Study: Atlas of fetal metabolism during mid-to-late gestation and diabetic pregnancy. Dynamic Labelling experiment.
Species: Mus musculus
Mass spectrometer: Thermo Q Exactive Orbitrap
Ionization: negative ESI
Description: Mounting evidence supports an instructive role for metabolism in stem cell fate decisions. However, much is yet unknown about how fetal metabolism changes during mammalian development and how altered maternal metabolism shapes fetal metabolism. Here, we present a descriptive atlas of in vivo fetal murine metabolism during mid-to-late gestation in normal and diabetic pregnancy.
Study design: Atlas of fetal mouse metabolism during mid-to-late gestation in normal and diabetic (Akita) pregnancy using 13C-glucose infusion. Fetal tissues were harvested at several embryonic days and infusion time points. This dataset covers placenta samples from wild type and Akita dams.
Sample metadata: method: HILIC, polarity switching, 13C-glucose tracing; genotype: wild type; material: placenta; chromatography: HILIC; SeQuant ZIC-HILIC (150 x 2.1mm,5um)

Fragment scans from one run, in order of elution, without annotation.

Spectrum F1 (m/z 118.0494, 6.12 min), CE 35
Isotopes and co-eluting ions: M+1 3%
72.0076[94]
74.0232[100]
118.0494[41]

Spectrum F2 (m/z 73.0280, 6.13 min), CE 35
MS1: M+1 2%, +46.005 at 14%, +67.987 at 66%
58.8738[19]
73.0280[100]

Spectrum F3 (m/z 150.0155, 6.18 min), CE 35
71.0125[62]
73.8937[28]
73.9970[31]
89.0223[32]
136.0149[100]

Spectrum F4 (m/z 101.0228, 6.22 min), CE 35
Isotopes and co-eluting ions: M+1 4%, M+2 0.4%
52.0299[44]
55.1266[43]
59.0124[100]
63.7581[49]
72.1643[59]
88.1153[55]

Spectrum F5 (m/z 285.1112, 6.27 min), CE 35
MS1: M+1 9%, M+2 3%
79.9557[5]
124.0058[100]

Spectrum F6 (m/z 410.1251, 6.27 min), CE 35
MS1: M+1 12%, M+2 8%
124.0058[100]

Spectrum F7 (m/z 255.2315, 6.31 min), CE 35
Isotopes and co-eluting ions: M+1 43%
52.9773[1]
78.9576[4]
86.9272[1]
124.0057[2]
161.1965[2]
190.2441[2]
198.2163[1]
206.7980[1]
255.2318[100]

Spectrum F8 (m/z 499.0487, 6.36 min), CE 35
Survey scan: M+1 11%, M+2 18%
124.0058[100]

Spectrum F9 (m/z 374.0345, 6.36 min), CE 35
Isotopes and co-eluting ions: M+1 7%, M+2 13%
124.0058[100]

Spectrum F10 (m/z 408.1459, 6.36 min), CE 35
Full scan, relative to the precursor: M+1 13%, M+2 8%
79.9556[4]
124.0058[100]

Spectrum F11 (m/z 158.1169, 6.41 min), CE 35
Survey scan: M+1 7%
128.0702[1]
158.1171[100]

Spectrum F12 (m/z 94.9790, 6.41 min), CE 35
76.9685[100]
94.9790[64]

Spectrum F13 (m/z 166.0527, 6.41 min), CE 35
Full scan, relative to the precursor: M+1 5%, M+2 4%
79.9558[37]
80.9636[3]
126.0015[2]
166.0528[100]

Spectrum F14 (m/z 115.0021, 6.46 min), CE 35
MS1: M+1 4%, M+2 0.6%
59.0124[5]
87.0072[100]

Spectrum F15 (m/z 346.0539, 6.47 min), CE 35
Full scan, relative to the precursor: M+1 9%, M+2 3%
78.9575[100]
96.9681[34]
134.0456[16]
150.9785[5]
346.0548[5]

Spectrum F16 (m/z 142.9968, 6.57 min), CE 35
71.0123[91]
84.0439[20]
87.0073[16]
101.0591[21]
101.0704[20]
115.0021[50]
118.0396[39]
125.0341[27]
127.0496[100]
128.0339[48]

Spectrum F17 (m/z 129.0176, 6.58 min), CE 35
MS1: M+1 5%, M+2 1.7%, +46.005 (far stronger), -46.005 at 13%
70.0283[27]
71.0122[58]
71.0236[16]
72.0077[11]
87.0072[23]
87.0436[38]
95.0233[22]
111.0178[8]
113.0341[58]
114.0180[100]

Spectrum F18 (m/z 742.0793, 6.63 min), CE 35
61.5858[61]
62.0963[62]
67.5889[62]
69.8583[63]
90.8035[67]
99.7876[75]
114.3108[62]
118.3207[71]
175.0223[100]
442.4805[72]

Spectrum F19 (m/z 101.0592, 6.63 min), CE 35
50.2629[44]
51.1625[42]
52.0076[50]
54.3031[46]
59.0122[100]
64.3294[54]
81.3329[51]
87.3021[54]
87.7321[59]

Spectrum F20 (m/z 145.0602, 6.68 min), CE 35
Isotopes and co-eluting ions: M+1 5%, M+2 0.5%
72.0076[6]
74.0232[8]
84.0439[19]
101.0705[15]
107.0233[5]
109.0391[21]
125.0342[16]
127.0497[79]
128.0337[36]
145.0602[100]

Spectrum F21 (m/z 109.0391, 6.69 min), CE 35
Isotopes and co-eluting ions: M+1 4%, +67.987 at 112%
55.0174[5]
67.0287[5]
71.0123[10]
83.0123[100]

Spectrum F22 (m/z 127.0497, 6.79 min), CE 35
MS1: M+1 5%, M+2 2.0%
57.0331[32]
58.9924[57]
67.0174[100]
68.9942[49]
71.0123[14]
72.9915[9]
83.0123[25]
85.0278[23]
99.0071[7]
111.0071[15]

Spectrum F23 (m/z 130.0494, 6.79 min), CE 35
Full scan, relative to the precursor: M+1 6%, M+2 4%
67.0286[44]
71.0316[25]
81.0445[22]
88.0389[49]
91.0286[98]
96.0268[31]
105.0442[32]
114.0305[27]
114.0377[66]
115.0213[100]

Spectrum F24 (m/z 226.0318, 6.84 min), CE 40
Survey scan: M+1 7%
78.9574[43]
79.0957[22]
112.0501[72]
112.9865[100]
116.0339[67]
117.0372[66]
202.8277[27]

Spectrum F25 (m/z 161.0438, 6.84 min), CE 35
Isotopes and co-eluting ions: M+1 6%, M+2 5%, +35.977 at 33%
56.9943[7]
72.9659[5]
96.9644[32]
100.0975[6]
101.0228[9]
119.0487[100]
121.0503[11]
122.9657[6]
140.9760[9]

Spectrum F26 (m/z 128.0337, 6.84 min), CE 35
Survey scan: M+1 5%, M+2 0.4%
72.9918[1]
82.0281[3]
84.0440[1]
100.9864[1]
128.0337[100]

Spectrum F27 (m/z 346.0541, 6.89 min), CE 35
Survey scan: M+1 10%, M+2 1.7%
78.9575[100]
96.9681[35]
116.0337[9]
134.0455[15]
150.9784[5]

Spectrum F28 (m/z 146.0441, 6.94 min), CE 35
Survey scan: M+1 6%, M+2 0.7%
102.0545[100]
128.0337[50]
146.0442[39]

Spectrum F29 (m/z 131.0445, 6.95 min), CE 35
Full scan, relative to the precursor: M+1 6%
75.0071[36]
91.0288[70]
113.0335[35]
115.9190[100]

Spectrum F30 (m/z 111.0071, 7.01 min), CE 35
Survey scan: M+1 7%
57.0330[8]
68.9942[22]
83.0121[6]
84.0201[14]
85.0279[100]
95.0236[9]
96.0077[8]
